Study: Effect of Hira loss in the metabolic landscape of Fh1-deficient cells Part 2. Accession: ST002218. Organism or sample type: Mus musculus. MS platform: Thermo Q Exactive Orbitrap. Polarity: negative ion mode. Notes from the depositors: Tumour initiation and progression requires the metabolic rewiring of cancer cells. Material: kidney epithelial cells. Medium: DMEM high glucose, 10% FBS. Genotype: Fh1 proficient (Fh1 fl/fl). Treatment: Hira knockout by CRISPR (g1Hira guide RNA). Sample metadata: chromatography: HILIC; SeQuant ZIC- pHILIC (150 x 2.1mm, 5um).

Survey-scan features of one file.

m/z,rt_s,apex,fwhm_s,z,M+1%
71.014,230,1.5e5,19,-,-
250.037,230,1.3e5,16,-,-
308.074,231,1.1e5,16,-,-
257.078,231,1.0e5,18,-,-
355.098,231,1.0e5,14,-,-
190.010,231,9.2e4,11,-,-
169.850,233,8.7e4,19,-,-
328.045,235,8.2e4,15,-,-
98.025,237,6.9e5,6,-,-
219.164,237,1.1e5,45,-,-
219.167,237,9.0e4,15,-,-
251.032,238,1.7e5,13,-,-
356.172,238,9.4e4,14,-,-
141.924,240,7.7e4,30,-,-
224.763,240,7.5e4,15,-,-
273.076,241,9.5e5,14,1,7
484.165,241,1.5e5,13,-,-
358.054,241,1.2e5,10,-,-
443.032,241,7.8e4,8,-,-
209.949,241,7.4e4,9,-,-
444.199,242,2.7e5,20,-,-
569.142,242,9.3e4,10,-,-
234.995,242,7.3e4,11,-,-
85.030,244,5.3e5,5,-,-
106.041,244,1.6e5,11,-,-
170.028,244,7.4e4,42,-,-
110.036,244,7.3e4,10,-,-
222.765,244,7.2e4,16,-,-
530.180,245,7.9e5,16,1,29
102.064,245,5.5e5,20,-,-
424.101,245,1.4e5,15,-,-
124.984,245,1.4e5,16,-,-
235.954,245,1.3e5,19,-,-
300.120,246,3.0e5,21,-,-
247.094,246,2.9e5,16,1,7
575.126,246,1.3e5,7,-,-
226.084,246,1.2e5,16,-,-
73.030,247,9.1e5,20,-,-
467.184,247,4.8e5,20,1,32
280.079,247,3.0e5,12,-,-
